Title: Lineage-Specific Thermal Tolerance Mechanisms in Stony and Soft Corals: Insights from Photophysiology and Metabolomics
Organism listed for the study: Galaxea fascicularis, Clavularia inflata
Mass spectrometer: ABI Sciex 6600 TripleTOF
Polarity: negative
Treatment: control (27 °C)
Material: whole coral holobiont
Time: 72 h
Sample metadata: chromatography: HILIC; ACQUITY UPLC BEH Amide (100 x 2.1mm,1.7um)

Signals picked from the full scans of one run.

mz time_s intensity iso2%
406.126 35 5.2e6 -
309.110 35 4.9e6 -
227.031 35 4.8e6 -
134.025 35 4.6e6 -
290.078 35 4.5e6 -
271.073 35 4.3e6 -
291.099 35 4.1e6 -
455.174 35 4.0e6 -
235.137 35 3.8e6 -
176.035 35 3.8e6 -
135.031 35 3.6e6 -
150.020 35 3.4e6 -
241.072 35 3.3e6 -
544.256 35 3.2e6 -
150.998 35 2.7e6 -
137.012 36 9.9e6 -
308.125 36 9.6e6 -
201.067 36 7.6e6 -
232.062 36 5.8e6 -
547.205 36 5.8e6 -
490.294 36 4.4e6 -
256.997 36 3.8e6 -
193.051 36 3.4e6 -
237.113 36 3.0e6 -
194.997 36 2.0e6 -
270.062 36 1.3e7 -
165.092 36 1.2e7 -
762.545 36 1.1e7 -
422.157 36 1.0e7 -
528.309 36 1.0e7 -
803.571 36 5.6e6 -
223.061 36 5.2e6 -
195.078 36 4.7e6 -
174.056 36 3.4e6 -
179.035 36 2.2e6 -
821.545 37 1.3e7 -
155.035 37 1.1e7 -
244.082 37 9.0e6 -
256.046 37 8.3e6 -
248.020 37 7.5e6 -
395.110 37 5.7e6 -
236.023 37 4.4e6 -
174.020 37 3.8e6 -
464.167 38 1.2e7 -
491.142 38 1.1e7 -
236.990 38 9.9e6 -
324.109 38 8.5e6 -
937.515 38 8.0e6 -
356.135 38 7.8e6 -
319.094 38 5.3e6 -
118.030 38 5.2e6 -
125.044 38 3.9e6 -
279.117 38 2.8e6 -
281.285 38 9.0e6 -
463.283 38 8.4e6 -
237.052 38 8.2e6 -
171.012 38 8.2e6 -
427.262 38 6.3e6 -
111.045 38 5.6e6 -
866.518 38 5.1e6 -
258.187 38 4.8e6 -
509.087 38 4.6e6 -
225.052 38 4.4e6 -
174.067 38 3.8e6 -
249.052 39 1.2e7 -
295.301 39 1.1e7 -
589.326 39 1.1e7 -
492.310 39 1.0e7 -
505.203 39 9.7e6 -
547.352 39 9.6e6 -
317.089 39 9.2e6 -
153.019 39 9.0e6 -
78.959 39 8.9e6 -
147.020 39 8.1e6 -
229.055 39 7.9e6 -
487.330 39 7.7e6 -
462.300 39 7.6e6 -
100.817 39 7.1e6 -
271.047 39 6.7e6 -
153.031 39 6.5e6 -
240.176 39 6.4e6 -
435.252 39 6.4e6 -
253.254 39 6.4e6 -
171.066 39 5.6e6 -
242.075 39 5.6e6 -
325.104 39 5.4e6 -
592.362 39 5.2e6 -
171.041 39 4.1e6 -
415.262 39 3.8e6 -
181.051 39 3.2e6 -
333.207 40 1.3e7 -
413.291 40 1.1e7 -
283.094 40 9.5e6 -
532.361 40 8.2e6 -
165.031 40 7.7e6 -
441.322 40 7.4e6 -
453.370 40 7.2e6 -
619.374 40 7.2e6 -
268.083 40 7.0e6 -
480.381 40 6.5e6 -
375.290 40 6.5e6 -
315.197 40 6.2e6 -
349.202 40 5.0e6 -
373.275 40 4.5e6 -
249.186 40 4.4e6 -
635.221 40 4.0e6 -
680.514 40 9.8e6 -
148.041 40 9.4e6 -
696.509 40 7.3e6 -
331.192 40 4.8e6 -
135.020 41 6.2e6 -
227.031 41 4.5e6 -
177.031 41 2.8e6 -
355.264 41 2.5e6 -
133.004 41 2.5e6 -
91.030 42 1.1e7 -
269.024 42 9.5e6 -
79.030 42 8.3e6 -
750.553 42 7.9e6 -
215.056 42 7.3e6 -
99.020 42 7.2e6 -
440.131 42 5.3e6 -
393.131 42 4.9e6 -
487.253 42 3.4e6 -
105.046 42 3.0e6 -
86.008 42 2.7e6 -
428.244 42 2.4e6 -
126.905 42 2.3e6 -
157.026 42 2.0e6 -
215.002 42 6.1e6 -
253.029 42 5.7e6 -
736.537 42 4.9e6 -
201.040 42 4.3e6 -
509.349 42 2.7e6 -
380.110 42 2.2e6 -
279.099 42 2.2e6 -
206.013 42 1.9e6 -
329.249 43 4.9e6 -
467.142 43 4.2e6 -
338.088 43 2.6e6 -
193.098 43 2.0e6 -
200.986 43 1.8e6 -
748.536 43 1.6e6 -
125.044 43 1.5e6 -
332.224 43 1.4e6 -
149.987 44 6.9e6 -
528.310 44 4.6e6 -
183.031 44 3.8e6 -
293.249 44 2.9e6 -
200.057 44 2.9e6 -
311.295 44 2.1e6 -
137.012 44 6.7e6 -
259.243 44 6.3e6 -
133.992 44 4.7e6 -
307.265 44 4.7e6 -
183.049 44 4.0e6 -
297.280 44 3.3e6 -
478.122 44 2.5e6 -
180.016 44 2.5e6 -
193.051 44 2.4e6 -
163.015 44 2.4e6 -
198.006 44 2.0e6 -
153.039 44 1.8e6 -
241.083 45 7.9e6 -
379.983 45 5.5e6 -
122.976 45 4.3e6 -
308.126 45 3.8e6 -
264.088 45 3.6e6 -
509.243 45 2.1e6 -
118.041 45 2.0e6 -
241.072 45 1.6e6 -
190.051 45 1.6e6 -
426.116 45 1.5e6 -
141.019 46 5.8e6 -
267.233 46 5.6e6 -
439.343 46 5.6e6 -
108.020 46 4.0e6 -
274.093 46 3.9e6 -
285.073 46 3.5e6 -
614.184 46 2.4e6 -
104.025 46 1.6e6 -
269.249 46 8.1e6 -
161.046 46 4.8e6 -
181.062 46 3.3e6 -
370.114 46 3.3e6 -
157.051 46 2.9e6 -
110.000 46 2.7e6 -
107.036 46 1.8e6 -
80.002 46 1.8e6 -
189.006 46 1.3e6 -
103.015 47 1.2e7 -
125.024 47 1.0e7 -
203.083 47 7.9e6 -
89.014 47 5.1e6 -
589.216 47 4.4e6 -
247.072 47 3.7e6 -
619.333 47 3.2e6 -
442.110 47 2.6e6 -
82.041 47 2.6e6 -
169.087 47 2.4e6 -
95.025 47 2.3e6 -
233.041 47 2.3e6 -
494.117 47 2.2e6 -
305.176 47 2.2e6 -
112.999 47 2.2e6 -
173.046 47 2.2e6 -
311.223 47 2.1e6 -
125.996 47 1.9e6 -
337.239 47 1.8e6 -
283.040 47 1.7e6 -
148.004 47 1.7e6 -
224.033 47 1.6e6 -
414.229 47 1.5e6 -
492.162 47 1.5e6 -
129.019 47 1.5e6 -
169.015 47 1.2e6 -
411.312 47 1.3e7 -
150.922 47 1.1e7 -
93.009 47 1.0e7 -
148.924 47 9.1e6 -
106.041 47 9.0e6 -
87.009 47 7.5e6 -
371.259 47 7.4e6 -
115.040 47 6.7e6 -
1069.556 47 6.3e6 -
276.047 47 5.6e6 -
606.206 47 5.2e6 -
171.030 47 4.4e6 -
453.127 47 3.4e6 -
213.052 47 3.4e6 -
100.999 47 3.0e6 -
249.028 47 3.0e6 -
590.213 47 2.9e6 -
805.550 47 2.8e6 -
290.212 47 2.4e6 -
248.582 47 2.4e6 -
86.025 47 2.2e6 -
551.164 47 2.2e6 -
137.036 47 1.9e6 -
81.035 47 1.9e6 -
260.077 47 1.8e6 -
181.038 47 1.8e6 -
1071.563 47 1.7e6 -
338.993 47 1.7e6 -
185.010 47 1.6e6 -
235.030 47 1.6e6 -
99.045 47 1.5e6 -
347.186 47 1.5e6 -
267.099 47 1.4e6 -
88.004 47 1.4e6 -
209.093 47 1.1e6 -
112.004 48 1.3e7 -
135.012 48 1.2e7 -
113.024 48 1.2e7 -
128.968 48 8.4e6 -
129.056 48 5.6e6 -
153.031 48 4.4e6 -
83.014 48 4.4e6 -
309.207 48 4.4e6 -
326.063 48 4.2e6 -
307.192 48 3.9e6 -
310.068 48 3.5e6 -
175.051 48 2.4e6 -
115.030 48 2.1e6 -
94.005 48 1.7e6 -
998.560 48 1.6e6 -
445.309 49 9.8e6 -
645.353 49 6.8e6 -
168.030 49 6.3e6 -
274.003 49 3.4e6 -
836.494 49 2.9e6 -
75.009 49 2.5e6 -
86.001 49 1.2e6 -
345.243 49 6.6e6 -
631.337 49 6.3e6 -
810.480 49 6.1e6 -
295.301 49 5.1e6 -
629.358 49 3.1e6 -
208.000 49 2.2e6 -
811.585 49 1.8e6 -
135.012 50 1.3e7 -
429.277 50 1.3e7 -
375.291 50 1.2e7 -
207.045 50 1.0e7 -
205.000 50 8.9e6 -
829.513 50 8.4e6 -
296.078 50 5.9e6 -
261.062 50 5.6e6 -
139.051 50 5.3e6 -
427.262 50 4.1e6 -
821.547 50 4.0e6 -
491.142 50 2.2e6 -
102.010 50 2.1e6 -
78.959 50 1.3e6 -
503.188 51 1.2e7 -
401.247 51 1.1e7 -
79.957 51 8.0e6 -
353.233 51 6.8e6 -
592.326 51 5.9e6 -
100.817 51 4.3e6 -
281.285 51 3.9e6 -
450.152 51 1.7e6 -
137.995 51 1.6e6 -
807.530 51 8.1e6 -
184.025 51 7.6e6 -
391.286 51 5.7e6 -
175.149 51 5.3e6 -
392.248 51 3.6e6 -
334.211 51 3.2e6 -
253.254 51 2.7e6 -
193.098 51 1.7e6 -
847.399 51 1.4e6 -
849.405 51 1.3e6 -
339.120 52 1.4e7 -
375.231 52 1.2e7 -
347.259 52 7.2e6 -
174.067 52 1.3e6 -
118.966 52 9.9e5 -
709.433 53 2.9e6 -
283.003 53 2.2e6 -
485.186 53 5.0e6 -
483.188 53 4.9e6 -
507.168 53 3.4e6 -
505.170 53 2.8e6 -
413.291 54 1.2e7 -
365.018 54 4.2e6 -
421.044 54 2.5e6 -
338.055 54 2.0e6 -
325.202 54 1.9e6 -
419.010 54 1.8e6 -
492.310 54 1.7e6 -
172.918 54 1.1e6 -
206.004 54 1.0e6 -
162.841 55 9.1e6 -
493.065 55 6.9e6 -
158.845 55 6.7e6 -
491.067 55 5.9e6 -
236.756 55 4.3e6 -
363.020 55 4.2e6 -
142.917 55 4.0e6 -
177.870 55 3.5e6 -
666.323 55 3.5e6 -
140.919 55 3.2e6 -
324.987 55 2.0e6 -
421.007 55 1.8e6 -
179.868 55 1.8e6 -
527.122 55 1.5e6 -
645.247 55 1.1e6 -
240.752 55 1.0e7 -
179.844 55 6.6e6 99
328.937 55 5.4e6 -
326.939 55 4.3e6 -
242.750 55 3.9e6 -
243.766 55 3.6e6 -
176.850 55 3.1e6 -
399.014 55 2.2e6 -
397.015 55 1.9e6 -
175.872 55 1.5e6 -
170.920 55 9.6e5 -
238.754 56 1.0e7 -
237.972 56 6.5e6 -
317.089 56 6.1e6 -
654.342 56 4.9e6 -
652.344 56 4.5e6 -
270.984 56 2.6e6 -
271.047 56 2.4e6 -
322.988 56 2.3e6 -
321.040 57 6.1e6 -
182.841 57 2.1e6 -
182.825 57 1.3e7 -
113.024 57 8.3e6 -
180.827 57 7.5e6 -
239.970 57 6.9e6 -
184.823 57 6.9e6 -
213.052 57 3.1e6 -
294.954 57 2.2e6 -
560.307 57 2.2e6 -
547.352 57 2.1e6 -
241.768 57 1.8e6 -
463.226 57 1.6e6 -
197.959 57 8.9e5 -
937.514 58 9.5e6 28
167.108 58 3.9e6 -
413.164 58 2.9e6 -
295.191 58 2.2e6 -
198.799 58 2.1e6 -
655.345 58 1.8e6 -
352.022 58 1.6e6 -
245.764 58 1.6e6 -
696.368 58 1.5e6 -
249.972 58 1.4e6 -
266.981 59 1.3e7 -
675.348 59 5.3e6 102
638.328 59 2.6e6 -
640.326 59 2.0e6 -
393.131 59 2.0e6 -
97.029 59 1.3e7 -
670.336 59 1.1e7 -
626.310 59 9.4e6 -
668.338 59 9.4e6 -
